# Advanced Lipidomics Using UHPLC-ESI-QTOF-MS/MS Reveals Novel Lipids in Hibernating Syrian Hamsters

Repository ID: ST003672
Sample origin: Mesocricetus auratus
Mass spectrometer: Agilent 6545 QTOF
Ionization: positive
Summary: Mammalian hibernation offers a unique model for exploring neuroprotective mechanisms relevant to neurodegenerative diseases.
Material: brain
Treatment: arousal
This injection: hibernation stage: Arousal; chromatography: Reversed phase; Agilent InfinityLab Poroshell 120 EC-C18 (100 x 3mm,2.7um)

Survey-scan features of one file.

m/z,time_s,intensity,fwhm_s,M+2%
437.353,1057,5.4e2,37,-
485.440,1058,6.9e2,112,-
240.154,1058,6.5e2,36,-
270.315,1058,5.1e2,27,-
550.628,1059,6.1e2,33,-
361.365,1059,5.9e2,21,-
651.646,1059,5.5e2,19,-
123.092,1059,5.3e2,27,-
126.111,1060,2.8e3,369,-
136.112,1060,5.5e2,47,-
562.992,1061,1.8e3,338,-
215.983,1061,7.3e2,30,-
415.274,1061,5.9e2,21,-
144.102,1061,5.4e2,18,-
667.644,1061,5.2e2,10,-
866.800,1061,5.1e2,9,-
285.335,1062,1.1e3,186,-
586.460,1062,6.4e2,44,-
349.020,1062,5.7e2,17,-
477.368,1063,8.1e2,298,-
300.289,1063,7.2e2,25,-
703.537,1063,5.6e2,85,-
122.096,1064,6.8e2,55,-
676.985,1064,6.0e2,41,-
329.018,1064,5.7e2,16,-
673.529,1064,5.6e2,16,-
214.011,1064,5.4e2,11,-
617.007,1064,5.0e2,16,-
178.134,1065,1.3e3,363,-
364.342,1065,8.7e2,333,-
110.084,1066,9.7e2,19,-
116.107,1066,5.6e2,42,-
253.001,1066,5.5e2,10,-
172.132,1066,5.2e2,15,-
321.228,1066,5.0e2,26,-
277.145,1067,5.4e2,6,-
699.593,1067,5.0e2,14,-
790.587,1068,6.1e2,169,-
466.370,1068,6.0e2,69,-
167.964,1068,5.8e2,16,-
742.993,1068,5.7e2,15,-
270.997,1069,5.9e2,19,-
688.520,1070,1.2e3,417,-
452.993,1070,1.1e3,10,-
355.033,1070,6.3e2,19,-
379.281,1070,5.6e2,17,-
591.023,1071,1.3e3,114,-
454.373,1071,6.9e2,157,-
295.047,1071,5.2e2,17,-
977.922,1072,1.4e3,25,-
465.388,1072,9.3e2,31,-
296.295,1072,8.1e2,169,-
341.397,1072,5.1e2,11,-
787.016,1072,5.0e2,7,-
227.001,1073,7.7e2,8,-
936.893,1073,6.2e2,25,-
228.196,1073,5.9e2,14,-
882.567,1074,7.2e2,309,-
409.001,1074,5.8e2,6,-
117.147,1074,5.5e2,17,-
184.979,1075,9.0e2,35,-
157.975,1075,5.7e2,33,-
224.212,1075,5.3e2,140,-
137.107,1075,5.2e2,15,-
389.259,1076,8.5e2,339,-
813.010,1076,7.5e2,249,-
393.297,1076,6.0e2,38,-
186.995,1077,2.8e3,361,-
448.999,1077,2.7e3,296,-
546.997,1077,2.6e3,322,-
405.010,1077,2.0e3,218,-
351.001,1077,1.9e3,26,-
226.989,1077,1.3e3,15,-
670.988,1077,1.2e3,299,-
768.986,1077,1.2e3,288,-
629.000,1077,1.1e3,59,-
575.028,1077,9.2e2,46,-
366.996,1077,9.2e2,35,-
238.988,1077,7.4e2,5,-
138.091,1077,7.0e2,90,-
810.970,1077,7.0e2,19,-
365.105,1077,7.0e2,252,-
797.017,1077,6.0e2,38,-
120.984,1077,5.8e2,33,-
850.988,1077,5.1e2,6,-
715.010,1077,5.1e2,65,-
531.002,1078,3.1e3,6,-
433.004,1078,2.2e3,6,-
572.990,1078,2.1e3,7,-
654.993,1078,1.9e3,5,-
556.996,1078,1.8e3,5,-
515.007,1078,1.6e3,5,-
638.999,1078,1.5e3,6,-
752.991,1078,1.3e3,26,-
736.997,1078,1.3e3,4,-
313.024,1078,1.0e3,151,-
477.030,1078,7.8e2,38,-
696.978,1078,5.3e2,6,-
228.983,1079,3.1e3,13,-
164.128,1079,2.4e3,14,-
392.990,1079,1.6e3,7,-
242.976,1079,1.4e3,5,-
270.971,1079,9.3e2,6,-
474.994,1079,7.5e2,9,-
324.980,1079,7.0e2,4,-
490.990,1079,6.7e2,15,-
364.995,1079,5.6e2,6,-
188.968,1080,1.7e3,5,-
352.975,1080,1.0e3,4,-
434.977,1080,9.1e2,6,-
105.954,1080,9.0e2,10,-
846.620,1081,1.2e3,6,-
164.957,1081,9.7e2,6,-
395.411,1081,9.6e2,5,-
246.924,1081,8.7e2,7,-
330.900,1081,7.9e2,5,-
872.635,1081,6.1e2,6,-
172.097,1081,5.7e2,46,-
152.071,1081,5.3e2,23,-
106.905,1082,4.0e3,8,-
844.605,1082,2.3e3,6,-
818.590,1082,2.0e3,6,23
103.955,1082,1.8e3,9,-
248.897,1082,1.6e3,6,-
306.853,1082,1.6e3,3,-
290.885,1082,7.4e2,10,-
142.939,1082,7.0e2,6,-
790.559,1082,6.9e2,7,-
158.166,1082,6.7e2,9,-
348.840,1082,6.3e2,4,-
166.957,1082,5.6e2,5,-
215.223,1083,2.1e3,5,-
203.223,1083,1.2e3,7,-
149.931,1083,1.0e3,6,-
147.931,1083,8.5e2,6,-
129.139,1083,8.2e2,6,-
217.202,1083,6.4e2,4,-
160.181,1083,5.7e2,8,-
202.962,1083,5.5e2,8,-
146.165,1084,1.1e3,7,-
227.223,1085,1.7e3,11,-
760.584,1086,9.0e2,11,-
396.936,1086,5.0e2,6,-
115.090,1088,5.0e2,19,-
102.055,1091,5.5e2,42,-
132.077,1091,5.2e2,16,-
314.933,1092,6.7e2,45,-
116.071,1093,5.0e2,14,-
157.108,1095,1.0e3,7,-
157.975,1097,6.0e2,13,-
272.945,1097,5.7e2,49,-
114.067,1097,5.1e2,20,-
155.974,1098,5.8e2,11,-
288.922,1100,5.0e2,7,-
104.992,1103,5.8e2,16,-
246.929,1105,5.4e2,30,-
188.164,1105,5.1e2,38,-
144.102,1108,5.3e2,7,-
337.198,1108,5.0e2,8,-
251.185,1109,6.6e2,29,-
338.253,1118,5.0e2,21,-
138.055,1121,5.0e2,19,-
128.071,1128,5.4e2,51,-
101.097,1131,5.8e2,12,-
174.149,1132,6.0e2,38,-
